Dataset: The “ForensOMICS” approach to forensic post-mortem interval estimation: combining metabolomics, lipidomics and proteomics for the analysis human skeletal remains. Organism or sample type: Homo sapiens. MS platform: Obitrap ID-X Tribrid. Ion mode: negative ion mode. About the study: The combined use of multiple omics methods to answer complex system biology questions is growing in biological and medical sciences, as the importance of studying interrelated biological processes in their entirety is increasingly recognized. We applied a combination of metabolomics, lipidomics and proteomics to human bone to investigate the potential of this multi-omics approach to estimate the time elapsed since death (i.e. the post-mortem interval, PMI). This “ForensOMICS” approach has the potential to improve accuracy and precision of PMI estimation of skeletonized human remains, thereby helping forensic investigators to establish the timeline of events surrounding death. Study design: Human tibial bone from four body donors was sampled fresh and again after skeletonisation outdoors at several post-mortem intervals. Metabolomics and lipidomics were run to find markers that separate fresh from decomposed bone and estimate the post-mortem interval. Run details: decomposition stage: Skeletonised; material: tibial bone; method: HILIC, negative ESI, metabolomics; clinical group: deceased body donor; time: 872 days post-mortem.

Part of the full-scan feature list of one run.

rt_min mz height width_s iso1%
8.41 815.638 7.2e5 8 55
8.41 1005.719 6.8e5 63 -
8.41 863.622 6.6e5 7 -
8.41 1017.756 5.1e5 22 -
8.41 805.578 2.9e5 5 -
8.41 877.660 2.8e5 30 -
8.43 763.607 2.9e7 5 51
8.43 809.612 5.7e6 5 52
8.43 893.564 4.1e5 5 -
8.44 831.594 1.5e6 6 -
8.44 799.584 3.9e5 5 47
8.44 1095.879 2.8e5 6 74
8.47 789.622 2.6e7 6 53
8.47 835.627 4.2e6 6 -
8.47 857.609 1.5e6 6 54
8.47 837.634 6.2e5 5 26
8.47 955.702 5.0e5 30 -
8.47 825.601 3.9e5 6 -
8.48 851.622 3.8e5 10 75
8.48 919.580 3.5e5 5 63
8.50 808.628 5.9e5 5 -
8.51 877.640 5.2e5 5 50
8.53 743.581 1.1e6 12 -
8.53 594.545 5.1e5 5 41
8.54 939.709 2.3e6 18 57
8.54 981.719 1.6e6 25 61
8.54 917.706 5.5e5 5 54
8.54 913.693 5.3e5 14 49
8.54 1023.730 4.6e5 33 -
8.54 933.737 4.3e5 21 56
8.54 834.644 4.0e5 5 -
8.54 800.623 3.3e5 5 -
8.57 610.539 1.5e7 5 40
8.57 600.511 1.2e6 5 39
8.57 1007.735 1.1e6 32 -
8.57 627.529 7.2e5 6 42
8.57 943.723 3.8e5 6 54
8.57 678.527 3.3e5 5 48
8.57 724.517 2.9e5 5 58
8.58 935.679 7.2e5 13 -
